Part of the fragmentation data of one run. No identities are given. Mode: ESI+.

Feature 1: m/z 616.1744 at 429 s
Mz: [616.1749, 614.1770, 601.1382, 599.1571, 559.1714, 558.1652, 557.1616, 556.1642, 555.1652, 545.1652, 543.1415, 541.0035, 528.1254, 499.1515, 498.1472, 497.1390, 496.1555, 477.9835, 442.2193, 254.1364, 188.1040, 111.0719]
relInt: [100, 7, 1, 1, 3, 21, 44, 2, 2, 1, 1, 1, 1, 2, 4, 1, 1, 1, 1, 1, 1, 1]

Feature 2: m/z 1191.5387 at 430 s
Mz: [682.3005, 536.2050, 489.2059, 488.2032, 470.2313, 422.1437, 357.1723, 357.1412, 343.1589, 259.0959, 246.1120, 245.0969, 244.0912, 242.1530, 229.0813, 228.1331, 227.1024, 216.0957, 201.0865, 133.0584, 129.1033, 120.0776]
relInt: [30, 38, 36, 34, 34, 43, 38, 100, 35, 34, 44, 31, 95, 33, 39, 56, 51, 37, 34, 39, 43, 59]

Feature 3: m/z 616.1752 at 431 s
Mz: [616.1752, 614.1773, 602.2145, 601.1437, 598.1579, 559.1668, 558.1674, 557.1625, 556.1635, 555.1650, 544.1495, 543.1484, 542.1259, 512.1675, 499.1555, 498.1474, 497.1521, 496.1433, 166.0942]
relInt: [100, 7, 1, 1, 1, 4, 18, 52, 1, 5, 1, 2, 1, 1, 2, 5, 1, 1, 1]

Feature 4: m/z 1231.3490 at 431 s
Mz: [1231.3440, 1218.8893, 1195.7170, 1165.5609, 1114.2755, 1037.8401, 897.9220, 618.1800, 617.1805, 616.1716, 615.1666, 613.1550, 572.1768, 571.1741, 555.1657, 400.7685, 370.2026, 358.1360, 304.0929, 204.0863, 147.0789, 120.0814]
relInt: [73, 12, 14, 12, 12, 15, 12, 14, 51, 66, 100, 12, 22, 35, 12, 12, 13, 18, 12, 14, 13, 15]

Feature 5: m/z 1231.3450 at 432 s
Mz: [1231.3389, 1229.3555, 1228.9800, 1212.3790, 1175.6249, 1159.7997, 823.1133, 739.9274, 617.1813, 616.1732, 615.1679, 614.1747, 613.1691, 599.1633, 594.3093, 572.1813, 571.1807, 542.1425, 498.1481, 334.1310, 246.1137, 245.0751]
relInt: [47, 11, 9, 11, 9, 10, 8, 8, 31, 52, 100, 10, 13, 8, 9, 17, 33, 9, 18, 10, 12, 13]

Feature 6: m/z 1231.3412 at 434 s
Mz: [1231.3441, 1203.3816, 1077.8470, 617.1860, 616.1761, 615.1690, 605.3196, 597.1587, 572.1827, 571.1813, 555.1452, 528.2710, 498.1584, 457.2395, 450.2405, 244.0978, 229.1237, 219.1136, 204.0863, 171.1158, 159.0871, 136.0735]
relInt: [53, 13, 16, 23, 57, 100, 16, 13, 21, 26, 13, 15, 21, 12, 16, 19, 13, 12, 15, 19, 15, 16]

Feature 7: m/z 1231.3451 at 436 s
Mz: [1231.3336, 1201.2217, 946.2581, 812.1130, 806.4232, 777.1196, 618.1808, 617.1858, 616.1742, 615.1658, 597.1471, 573.2034, 572.1831, 571.1810, 552.2545, 275.1241, 237.1254, 173.0777, 159.0938, 138.0553, 111.0614, 96.0502]
relInt: [47, 15, 13, 13, 15, 15, 17, 13, 47, 100, 14, 14, 14, 28, 13, 13, 21, 13, 22, 19, 13, 13]

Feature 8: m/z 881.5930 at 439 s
Mz: [840.3759, 824.0239, 823.5067, 773.4869, 717.4366, 716.9453, 716.4391, 549.2809, 286.1393, 277.1181, 242.1486, 234.1170, 227.1031, 216.0991, 212.1011, 187.0694, 181.1044, 136.0738, 130.1057, 129.1025, 120.0808, 110.0722]
relInt: [27, 24, 32, 30, 31, 37, 29, 30, 25, 26, 25, 29, 31, 70, 24, 33, 27, 42, 24, 68, 100, 24]

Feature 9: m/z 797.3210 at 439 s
Mz: [718.9168, 718.3830, 690.3698, 611.8348, 571.3254, 553.3002, 396.2247, 327.1702, 326.1731, 323.1833, 237.1326, 235.1092, 221.1315, 209.1023, 187.1058, 186.1205, 185.1643, 159.0913, 130.1076, 129.1023, 120.0805, 110.0717]
relInt: [45, 40, 33, 31, 35, 33, 38, 36, 44, 36, 40, 51, 55, 57, 33, 45, 54, 30, 37, 94, 100, 86]

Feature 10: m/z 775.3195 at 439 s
Mz: [716.9495, 622.0271, 588.2883, 577.3062, 475.1652, 400.2125, 330.1288, 314.1582, 313.1518, 299.1333, 277.1482, 261.1612, 256.1646, 226.1100, 208.1123, 183.1473, 159.0905, 136.0777, 129.1038, 127.0836, 120.0816, 110.0722]
relInt: [12, 12, 14, 12, 29, 13, 12, 19, 100, 15, 12, 16, 16, 13, 12, 14, 25, 65, 24, 12, 14, 21]

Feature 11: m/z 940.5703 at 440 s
Mz: [889.0252, 823.5008, 716.9371, 716.4422, 630.4132, 362.1076, 299.1337, 287.0911, 259.1059, 258.1446, 242.1508, 216.0958, 215.1381, 205.0650, 199.1806, 197.1287, 187.1448, 173.1280, 130.0520, 129.1013, 120.0813, 110.0684]
relInt: [29, 56, 36, 39, 35, 29, 37, 28, 39, 39, 47, 40, 33, 28, 28, 30, 32, 30, 28, 73, 100, 34]

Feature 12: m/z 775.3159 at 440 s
Mz: [670.0032, 622.0436, 617.1815, 573.7398, 549.2911, 475.1761, 468.9357, 371.1963, 314.1520, 313.1524, 260.1008, 227.1099, 221.1049, 214.1469, 211.1438, 197.1291, 187.1473, 159.0914, 136.0759, 129.1022, 120.0788, 110.0724]
relInt: [20, 31, 19, 19, 20, 21, 19, 21, 29, 100, 19, 20, 20, 19, 21, 21, 19, 34, 58, 30, 25, 19]

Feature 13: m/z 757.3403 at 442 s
Mz: [655.3570, 654.3518, 553.3047, 527.7951, 425.2124, 412.2244, 254.1453, 235.1137, 213.1648, 209.1029, 185.0948, 181.0998, 171.1118, 166.0613, 159.0912, 156.0796, 141.1023, 136.0777, 131.0820, 129.1024, 120.0814, 110.0717]
relInt: [31, 31, 29, 28, 30, 29, 30, 30, 29, 41, 30, 30, 34, 41, 37, 30, 43, 76, 37, 77, 62, 100]

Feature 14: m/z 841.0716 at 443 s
Mz: [824.3893, 719.4117, 718.9227, 718.8844, 718.4065, 689.8988, 655.3547, 251.1480, 243.1465, 240.0923, 213.1598, 209.1066, 189.0948, 187.0727, 185.1652, 136.0751, 130.1013, 129.1017, 129.0672, 120.0808, 110.0729, 103.0569]
relInt: [22, 23, 26, 22, 59, 24, 24, 26, 27, 24, 23, 22, 32, 28, 26, 48, 24, 71, 23, 100, 57, 24]

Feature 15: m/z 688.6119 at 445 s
Mz: [602.0177, 538.2209, 462.2023, 338.1820, 337.1555, 327.6744, 323.1599, 282.1402, 237.1317, 235.1143, 213.0864, 209.1029, 187.1420, 185.1665, 185.0944, 181.1127, 173.1263, 173.0908, 141.0649, 129.1044, 120.0816, 110.0711]
relInt: [31, 37, 32, 28, 31, 28, 28, 26, 26, 47, 36, 29, 27, 47, 29, 29, 28, 26, 26, 85, 66, 100]

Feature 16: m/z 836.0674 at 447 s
Mz: [641.2877, 584.2983, 528.2667, 405.2116, 383.1889, 288.1249, 284.1227, 251.1465, 223.1570, 216.0960, 215.1409, 213.0883, 205.0936, 201.1240, 187.0755, 186.1258, 185.1628, 159.0924, 136.0760, 129.1026, 120.0821, 110.0723]
relInt: [24, 24, 30, 44, 30, 29, 28, 40, 26, 30, 49, 29, 24, 39, 25, 34, 34, 72, 74, 100, 59, 71]

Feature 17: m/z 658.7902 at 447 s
Mz: [622.0164, 618.1786, 617.1717, 616.1750, 557.1566, 522.3097, 452.7569, 337.1899, 308.1712, 282.1101, 185.1627, 185.0945, 181.1018, 177.1125, 169.0976, 155.0945, 153.1010, 136.0737, 133.0853, 130.0669, 129.0996, 110.0719]
relInt: [11, 11, 51, 100, 17, 11, 10, 15, 10, 12, 10, 16, 10, 11, 10, 10, 10, 16, 12, 11, 17, 34]

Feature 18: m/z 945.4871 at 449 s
Mz: [823.9943, 696.3866, 659.3187, 456.1877, 455.1836, 414.2278, 356.1453, 300.1563, 286.1440, 242.1503, 231.1036, 229.1203, 226.1186, 216.1397, 215.1400, 213.1617, 185.1679, 185.1249, 136.0744, 129.1032, 120.0822, 110.0721]
relInt: [39, 34, 37, 32, 30, 33, 37, 31, 29, 33, 53, 42, 30, 30, 32, 32, 44, 31, 46, 100, 77, 71]

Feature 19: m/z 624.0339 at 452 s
Mz: [624.0311, 622.0280, 558.0147, 541.0106, 540.0055, 478.9839, 477.9883, 475.9908, 455.9882, 415.9715, 413.9771, 393.9699, 353.9532, 351.9568, 331.9525, 289.9428]
relInt: [3, 100, 5, 2, 16, 1, 6, 4, 4, 3, 2, 4, 1, 2, 2, 2]

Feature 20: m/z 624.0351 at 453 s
Mz: [624.0320, 622.0291, 558.0136, 541.0083, 540.0061, 477.9889, 475.9924, 457.9810, 455.9867, 415.9707, 413.9771, 393.9695, 351.9612, 331.9537, 289.9410]
relInt: [3, 100, 5, 2, 14, 5, 3, 1, 3, 2, 2, 3, 2, 2, 1]

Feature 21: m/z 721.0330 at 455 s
Mz: [655.3471, 654.3693, 522.2798, 469.2306, 395.2180, 355.1991, 284.1235, 270.1573, 266.1135, 254.1458, 244.1286, 216.0981, 213.1570, 209.1043, 207.1047, 187.1062, 186.1226, 171.1099, 136.0741, 129.1021, 120.0824, 110.0715]
relInt: [44, 35, 35, 30, 30, 31, 35, 29, 32, 28, 38, 33, 37, 46, 39, 27, 38, 46, 73, 50, 55, 100]

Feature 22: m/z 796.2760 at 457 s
Mz: [767.4454, 655.3325, 612.3475, 445.2104, 338.1446, 251.1492, 240.1310, 216.0996, 213.1572, 212.1014, 209.1038, 195.1146, 185.1295, 185.1071, 166.0647, 159.1133, 159.0907, 136.0758, 129.1038, 121.0839, 120.0810, 110.0710]
relInt: [28, 23, 25, 32, 24, 31, 27, 22, 27, 31, 34, 24, 28, 30, 24, 22, 33, 26, 100, 24, 85, 62]

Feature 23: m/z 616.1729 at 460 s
Mz: [616.1725, 614.1737, 591.3098, 558.1614, 557.1626, 556.1646, 510.3664, 498.1532, 496.1541, 477.9947, 465.0066, 446.1873, 387.8422, 384.9434, 271.1345, 259.8889, 206.7751, 177.1121, 166.0960, 124.0814, 102.0677, 97.0318]
relInt: [100, 7, 4, 15, 49, 4, 3, 3, 4, 5, 3, 4, 3, 4, 3, 4, 4, 8, 4, 4, 4, 3]

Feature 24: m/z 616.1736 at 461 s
Mz: [616.1735, 614.1833, 559.1727, 558.1668, 557.1625, 556.1680, 555.1646, 533.2733, 498.1397, 453.0277, 435.1955, 390.4178, 388.2146, 373.8416, 258.0952, 219.1195, 190.1117, 187.9255, 175.0792, 149.0358, 124.0814, 102.0711]
relInt: [100, 12, 4, 21, 74, 5, 6, 4, 7, 4, 5, 4, 4, 4, 4, 4, 4, 4, 4, 4, 4, 4]

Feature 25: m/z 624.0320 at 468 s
Mz: [624.0324, 622.0291, 558.0149, 541.0082, 540.0043, 478.9870, 477.9885, 475.9911, 455.9842, 415.9720, 413.9759, 393.9706, 351.9574, 331.9523, 329.9544, 311.9458, 289.9410]
relInt: [3, 100, 5, 2, 13, 1, 6, 4, 3, 2, 3, 4, 2, 2, 1, 1, 2]

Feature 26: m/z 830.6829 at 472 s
Mz: [823.5032, 772.9995, 716.4354, 692.3976, 528.2828, 356.1419, 331.1716, 299.1453, 286.1360, 233.0956, 216.1292, 216.0999, 203.1071, 201.1215, 201.0884, 200.1369, 186.1248, 144.0822, 136.0753, 129.1025, 121.0841, 120.0816]
relInt: [21, 25, 25, 20, 23, 32, 24, 19, 20, 24, 21, 25, 19, 26, 19, 19, 29, 22, 29, 100, 29, 41]

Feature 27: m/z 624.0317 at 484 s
Mz: [624.0300, 622.0292, 558.0163, 541.0095, 540.0051, 477.9877, 475.9930, 457.9839, 455.9858, 415.9722, 413.9753, 393.9701, 353.9535, 351.9598, 331.9525, 329.9576, 290.9282, 289.9444, 269.9364]
relInt: [2, 100, 5, 2, 13, 5, 4, 1, 3, 2, 2, 4, 1, 2, 2, 1, 1, 2, 1]

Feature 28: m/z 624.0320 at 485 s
Mz: [624.0345, 622.0292, 558.0158, 541.0049, 540.0048, 477.9891, 475.9932, 457.9812, 455.9870, 415.9717, 413.9764, 393.9703, 353.9556, 331.9532, 289.9445]
relInt: [2, 100, 5, 3, 13, 5, 4, 1, 3, 3, 2, 4, 1, 2, 2]

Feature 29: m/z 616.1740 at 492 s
Mz: [616.1740, 558.1646, 557.1612, 556.9745, 498.1479, 444.7383, 395.1904, 393.9767, 380.8429, 341.9524, 331.1855, 308.8137, 257.1243, 254.1335, 241.1405, 237.8113, 190.0981, 188.1057, 183.0550, 145.0226, 131.0721, 124.0796]
relInt: [100, 19, 49, 8, 9, 9, 8, 9, 8, 8, 9, 8, 8, 8, 8, 9, 9, 8, 9, 8, 9, 8]

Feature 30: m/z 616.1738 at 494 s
Mz: [616.1749, 614.1806, 558.2197, 558.1638, 557.1555, 540.0414, 523.8161, 493.8976, 491.8122, 462.9085, 426.8987, 403.6662, 394.3006, 379.4614, 376.8182, 283.0301, 210.1137, 196.0768, 177.1113, 149.0793, 118.0927, 53.0650]
relInt: [100, 8, 12, 24, 53, 7, 8, 8, 8, 8, 9, 7, 9, 7, 8, 8, 7, 7, 13, 8, 8, 10]

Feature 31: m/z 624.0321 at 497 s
Mz: [624.0301, 622.0286, 558.0165, 541.0038, 540.0052, 478.9834, 477.9897, 475.9939, 457.9825, 455.9845, 415.9734, 413.9748, 393.9712, 353.9559, 351.9563, 331.9518, 291.9370, 289.9416]
relInt: [3, 100, 5, 2, 13, 1, 5, 4, 1, 3, 2, 2, 3, 1, 2, 3, 1, 2]

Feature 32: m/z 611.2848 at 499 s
Mz: [611.2827, 583.2842, 579.2555, 530.9417, 524.2471, 479.2267, 465.2400, 447.0499, 435.1765, 313.1557, 312.1437, 311.1371, 299.1323, 284.1396, 280.1116, 272.1155, 251.9206, 237.1015, 227.1209, 209.1032, 166.0947, 124.0769]
relInt: [100, 8, 11, 9, 10, 12, 10, 8, 10, 13, 34, 98, 12, 11, 9, 9, 9, 11, 10, 10, 8, 9]

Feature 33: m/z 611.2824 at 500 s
Mz: [611.2820, 537.2468, 524.2349, 495.1814, 451.2114, 437.1826, 430.3229, 418.9142, 376.9189, 323.1547, 317.1510, 313.1528, 312.1410, 311.1360, 299.1402, 282.9432, 224.0998, 195.0888, 165.0776, 157.1287, 146.0911, 133.0902]
relInt: [69, 13, 13, 11, 13, 12, 12, 13, 12, 17, 16, 24, 33, 100, 15, 11, 13, 12, 12, 11, 14, 17]

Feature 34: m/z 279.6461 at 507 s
Mz: [258.0315, 210.9650, 198.9649, 192.9559, 184.0729, 180.9571, 174.8965, 170.9140, 166.0625, 164.9523, 163.9536, 162.9465, 156.8890, 154.9411, 153.0247, 136.9312, 131.0037, 130.0244, 124.9981, 118.9190, 112.9913, 104.1071]
relInt: [11, 32, 12, 28, 100, 26, 12, 11, 14, 10, 11, 37, 13, 16, 9, 42, 19, 14, 38, 26, 19, 39]

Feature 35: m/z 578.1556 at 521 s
Mz: [534.2828, 513.2799, 484.7499, 478.2677, 475.2249, 449.1991, 431.1871, 419.1979, 375.1552, 313.2042, 271.1498, 258.7701, 240.1029, 236.1356, 231.0348, 198.9666, 184.0719, 161.0522, 133.0871, 112.9943, 107.1082, 104.1086]
relInt: [66, 64, 71, 85, 67, 92, 74, 89, 82, 79, 61, 66, 77, 64, 62, 65, 100, 61, 60, 63, 68, 85]

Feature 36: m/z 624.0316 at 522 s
Mz: [624.0316, 622.0287, 558.0157, 541.0059, 540.0044, 477.9885, 475.9925, 455.9862, 415.9709, 413.9751, 393.9708, 351.9592, 333.9538, 331.9534, 329.9578, 289.9419]
relInt: [3, 100, 5, 3, 14, 6, 3, 3, 2, 2, 4, 2, 1, 3, 1, 1]

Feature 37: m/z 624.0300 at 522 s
Mz: [624.0342, 622.0283, 558.0159, 541.0057, 540.0041, 477.9889, 475.9915, 455.9896, 415.9722, 413.9737, 411.9767, 393.9684, 351.9599, 331.9553, 289.9417, 269.9369, 267.9395]
relInt: [3, 100, 5, 2, 14, 6, 3, 3, 2, 2, 1, 3, 1, 3, 1, 1, 1]

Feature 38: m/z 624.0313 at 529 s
Mz: [624.0287, 622.0283, 558.0162, 541.0090, 540.0060, 477.9872, 475.9925, 457.9860, 455.9846, 415.9698, 413.9770, 393.9681, 351.9590, 331.9538, 269.9348]
relInt: [3, 100, 5, 2, 13, 6, 3, 1, 3, 2, 2, 3, 2, 2, 1]

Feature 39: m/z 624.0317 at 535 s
Mz: [624.0309, 622.0284, 558.0140, 541.0062, 540.0046, 478.9831, 477.9883, 475.9930, 457.9850, 455.9881, 415.9713, 413.9726, 395.9685, 393.9701, 351.9568, 331.9529, 291.9368, 289.9409, 269.9384]
relInt: [3, 100, 4, 2, 14, 1, 6, 2, 1, 3, 2, 2, 1, 4, 2, 1, 1, 2, 1]

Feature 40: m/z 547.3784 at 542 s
Mz: [547.3832, 495.0174, 486.2559, 485.2567, 472.5109, 467.9536, 464.7560, 424.2426, 406.9076, 391.7205, 365.2872, 355.1194, 341.4116, 339.7845, 308.8242, 258.9818, 254.1397, 228.0136, 184.0729, 179.9689, 140.0331, 136.0537]
relInt: [100, 9, 7, 11, 7, 7, 7, 6, 8, 7, 9, 10, 7, 7, 6, 6, 6, 6, 25, 8, 6, 6]

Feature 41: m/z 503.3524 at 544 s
Mz: [503.3542, 478.4563, 462.1216, 459.2486, 428.2900, 427.7342, 417.4695, 409.8880, 365.3037, 361.0093, 347.0072, 344.1125, 340.2947, 335.7794, 309.9830, 283.0302, 249.8747, 237.9342, 217.0096, 194.9999, 136.9303, 124.0841]
relInt: [100, 8, 9, 9, 9, 8, 10, 8, 15, 9, 8, 8, 9, 8, 9, 8, 9, 11, 8, 8, 9, 10]

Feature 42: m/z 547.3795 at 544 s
Mz: [547.3835, 494.0262, 486.2531, 485.2581, 441.2132, 419.2035, 407.1848, 375.1860, 374.8507, 373.1265, 365.3862, 341.8384, 327.2533, 310.0811, 189.0952, 184.0741, 175.0846, 148.0558, 145.0994, 131.0015, 123.0068, 104.1094]
relInt: [100, 7, 11, 10, 7, 7, 7, 7, 7, 7, 7, 7, 7, 6, 6, 21, 7, 7, 7, 6, 7, 8]

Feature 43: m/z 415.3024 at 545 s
Mz: [415.3040, 405.7884, 327.8799, 320.8334, 317.1084, 313.2031, 283.9014, 274.9295, 270.9037, 266.9855, 265.8843, 261.8852, 236.9466, 233.0781, 218.8634, 207.9846, 205.9290, 197.9932, 184.9853, 177.0070, 165.0520, 162.0158]
relInt: [100, 9, 9, 10, 8, 8, 8, 9, 7, 7, 8, 7, 8, 8, 8, 8, 11, 8, 9, 8, 8, 10]

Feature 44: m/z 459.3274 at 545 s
Mz: [459.3261, 422.8787, 417.2314, 411.2065, 404.8236, 380.3266, 373.1841, 343.2380, 321.2078, 292.1016, 286.9274, 271.9250, 271.1412, 254.9701, 209.0969, 199.9555, 187.0155, 176.9937, 151.0786, 143.1093, 136.9209, 94.8835]
relInt: [100, 9, 8, 10, 8, 8, 8, 8, 10, 9, 9, 8, 9, 9, 8, 8, 9, 10, 10, 8, 9, 9]

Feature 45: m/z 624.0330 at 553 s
Mz: [624.0339, 622.0291, 558.0157, 541.0070, 540.0057, 478.9784, 477.9874, 475.9914, 455.9861, 415.9731, 413.9769, 393.9716, 351.9585, 331.9540, 289.9426, 269.9362, 125.9933]
relInt: [2, 100, 5, 2, 15, 1, 5, 3, 3, 3, 4, 4, 2, 2, 1, 1, 1]

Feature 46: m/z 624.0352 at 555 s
Mz: [624.0319, 622.0289, 558.0143, 541.0046, 540.0045, 477.9881, 475.9913, 455.9870, 415.9696, 413.9751, 393.9671, 352.9447, 351.9573, 331.9549, 289.9421, 269.9367]
relInt: [3, 100, 6, 2, 13, 6, 4, 3, 2, 2, 3, 1, 1, 3, 2, 1]

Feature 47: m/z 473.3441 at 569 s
Mz: [473.3434, 461.2358, 388.2068, 370.1567, 352.0319, 341.2019, 321.1399, 320.9438, 320.8760, 302.1214, 298.8096, 263.0071, 248.1817, 246.9073, 233.0780, 182.9634, 170.8861, 161.0268, 125.0569, 112.9634, 104.1018, 98.9605]
relInt: [100, 6, 7, 7, 7, 7, 7, 6, 6, 7, 7, 6, 6, 7, 7, 6, 7, 6, 8, 6, 7, 6]

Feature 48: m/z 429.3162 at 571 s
Mz: [429.3174, 426.3499, 361.9626, 347.9438, 326.8945, 323.2296, 321.2175, 320.3949, 318.9751, 313.2958, 291.9518, 283.1506, 282.1702, 281.9396, 263.0232, 228.8366, 226.9569, 224.0043, 214.9124, 181.0865, 173.9829, 148.9724]
relInt: [100, 8, 7, 7, 7, 7, 7, 7, 7, 8, 7, 8, 8, 7, 7, 8, 8, 7, 7, 9, 7, 7]

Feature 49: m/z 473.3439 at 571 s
Mz: [473.3421, 405.1590, 358.7777, 355.8885, 347.7917, 327.1342, 325.9510, 321.1006, 320.9259, 316.9948, 312.0922, 304.9576, 299.3603, 293.9411, 250.9361, 248.8782, 218.9104, 167.0600, 163.9135, 141.9687, 134.9856, 120.0798]
relInt: [100, 8, 10, 7, 9, 7, 8, 7, 8, 9, 9, 8, 8, 8, 8, 9, 7, 9, 8, 9, 8, 9]

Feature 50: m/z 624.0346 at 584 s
Mz: [624.0327, 622.0295, 558.0172, 541.0096, 540.0059, 477.9859, 475.9955, 457.9828, 455.9869, 415.9724, 413.9755, 393.9704, 373.9628, 351.9603, 331.9536, 291.9377, 290.9272, 289.9430]
relInt: [3, 100, 5, 2, 14, 7, 3, 1, 3, 3, 1, 4, 1, 1, 2, 1, 1, 1]

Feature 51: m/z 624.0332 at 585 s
Mz: [624.0328, 622.0291, 558.0167, 541.0070, 540.0064, 478.9854, 477.9899, 475.9932, 457.9823, 455.9868, 415.9718, 413.9748, 395.9682, 393.9695, 351.9643, 331.9538, 290.9331, 289.9410]
relInt: [3, 100, 5, 2, 16, 1, 4, 3, 1, 3, 2, 3, 1, 4, 1, 3, 1, 1]

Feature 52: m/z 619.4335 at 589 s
Mz: [619.4395, 558.0152, 541.0073, 540.0054, 477.9885, 475.9920, 457.9781, 455.9897, 415.9716, 413.9794, 393.9697, 373.9604, 353.9547, 351.9597, 332.9381, 331.9519, 329.9549, 291.9365, 290.9277, 289.9426, 269.9363, 125.9936]
relInt: [8, 42, 10, 100, 33, 28, 8, 19, 13, 15, 30, 8, 6, 12, 6, 17, 9, 8, 8, 10, 8, 6]

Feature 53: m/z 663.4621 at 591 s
Mz: [663.4647, 622.0314, 616.1056, 578.6652, 558.0218, 529.9789, 496.9277, 482.2382, 475.9868, 463.2342, 445.0238, 374.8044, 301.6823, 290.0101, 274.9724, 232.1371, 221.0890, 184.1147, 168.0983, 144.0990, 136.0560, 129.0634]
relInt: [100, 76, 10, 9, 12, 9, 9, 10, 15, 9, 9, 9, 9, 9, 9, 9, 11, 9, 9, 12, 9, 9]

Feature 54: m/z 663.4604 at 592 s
Mz: [663.4585, 623.0085, 622.0255, 621.9261, 616.9556, 561.9928, 552.8210, 528.1022, 515.3785, 503.9442, 498.8640, 497.3005, 477.9863, 469.7420, 432.8411, 414.1984, 309.2896, 300.1116, 190.1119, 158.0831, 156.1200, 133.0906]
relInt: [81, 14, 100, 11, 12, 11, 11, 10, 11, 13, 14, 12, 12, 11, 12, 11, 10, 11, 11, 10, 10, 11]

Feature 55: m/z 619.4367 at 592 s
Mz: [619.4393, 558.0146, 541.0063, 540.0047, 477.9879, 475.9927, 457.9812, 455.9857, 415.9733, 413.9768, 395.9670, 393.9677, 373.9609, 353.9553, 351.9605, 333.9482, 331.9529, 309.9515, 291.9393, 289.9438, 287.9467, 269.9375]
relInt: [19, 38, 10, 100, 52, 27, 7, 24, 15, 21, 6, 20, 9, 6, 12, 6, 14, 7, 10, 10, 7, 6]

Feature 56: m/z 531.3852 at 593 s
Mz: [531.3819, 508.9739, 475.2203, 470.8642, 443.1031, 368.9288, 366.8027, 349.9553, 341.2278, 336.8086, 329.0522, 324.8850, 314.9079, 311.1158, 295.8346, 272.8119, 256.9170, 242.9984, 218.1015, 212.0136, 206.9798, 204.0939]
relInt: [100, 7, 8, 7, 8, 7, 8, 7, 8, 7, 7, 7, 7, 9, 9, 7, 7, 7, 7, 7, 7, 7]

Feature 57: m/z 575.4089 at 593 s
Mz: [575.4097, 498.0819, 487.2639, 417.9656, 408.7605, 402.9910, 386.0026, 383.7342, 357.0648, 337.6529, 334.8865, 322.0037, 321.9073, 313.8881, 240.2082, 233.0751, 232.1311, 221.1275, 195.0749, 182.9366, 101.9506, 94.9805]
relInt: [100, 11, 9, 11, 9, 9, 11, 8, 10, 10, 10, 9, 9, 12, 9, 10, 9, 9, 8, 10, 9, 10]

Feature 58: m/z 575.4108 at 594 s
Mz: [575.4090, 532.6945, 514.1882, 438.9861, 428.0962, 417.3025, 403.7702, 402.9668, 399.0731, 380.7496, 359.2906, 358.8645, 329.8070, 318.9396, 310.9542, 309.0795, 265.2485, 227.0979, 189.0431, 155.0178, 144.0751, 102.0711]
relInt: [100, 6, 6, 5, 6, 5, 5, 6, 6, 7, 5, 8, 6, 5, 6, 6, 6, 6, 5, 5, 6, 6]

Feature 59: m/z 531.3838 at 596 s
Mz: [531.3853, 469.2072, 469.0693, 468.2981, 452.0965, 375.8261, 357.0685, 344.2970, 339.1648, 334.3914, 331.1928, 307.0291, 258.1146, 248.9568, 209.0103, 206.9727, 203.0946, 193.9978, 175.0820, 174.9451, 145.9709, 124.0818]
relInt: [100, 6, 7, 6, 7, 7, 6, 8, 7, 7, 6, 6, 7, 6, 6, 7, 6, 6, 7, 6, 7, 7]

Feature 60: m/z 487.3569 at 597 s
Mz: [487.3575, 458.2022, 443.2581, 441.3203, 399.8290, 390.0916, 373.2303, 370.8081, 367.3098, 365.1846, 344.3672, 336.7969, 336.0603, 333.0935, 283.0436, 270.9906, 263.0169, 255.8209, 247.8528, 206.9785, 191.8969, 97.0456]
relInt: [100, 10, 6, 5, 5, 6, 5, 6, 5, 5, 6, 5, 6, 6, 5, 6, 5, 5, 5, 6, 6, 6]

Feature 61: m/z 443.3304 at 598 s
Mz: [443.3324, 410.8959, 357.2341, 349.8474, 324.2361, 311.7656, 309.0377, 305.9839, 299.8635, 295.8072, 273.8384, 259.0812, 258.9467, 252.9261, 230.8896, 220.9204, 198.9634, 184.8985, 164.9082, 136.9258, 135.1129, 127.0097]
relInt: [100, 9, 9, 9, 10, 8, 11, 9, 9, 14, 9, 9, 9, 9, 9, 9, 9, 9, 11, 9, 8, 12]

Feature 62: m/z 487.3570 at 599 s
Mz: [487.3610, 447.1171, 422.8296, 402.3320, 402.0247, 371.8896, 361.1114, 358.1750, 355.8399, 349.0289, 344.8364, 339.8212, 333.0934, 319.1957, 306.9106, 281.0549, 273.8384, 271.9940, 253.8733, 204.9894, 168.9638, 102.0671]
relInt: [100, 4, 4, 4, 4, 4, 3, 3, 3, 5, 4, 4, 4, 4, 4, 3, 4, 4, 3, 3, 4, 4]

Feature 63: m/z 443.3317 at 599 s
Mz: [443.3310, 405.0030, 403.8184, 388.2031, 385.2678, 377.9705, 369.0970, 334.8756, 309.3176, 307.8737, 298.8648, 258.8377, 244.9412, 222.9067, 215.0701, 211.0960, 210.9283, 190.0542, 173.1309, 168.8882, 125.0058, 118.9746]
relInt: [100, 8, 9, 9, 9, 8, 8, 9, 9, 11, 9, 9, 9, 8, 9, 8, 10, 9, 8, 8, 8, 10]

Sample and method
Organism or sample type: Homo sapiens
Instrument: maXis
Material: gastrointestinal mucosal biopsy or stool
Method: aqueous extract, maXis
Data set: Human dataset
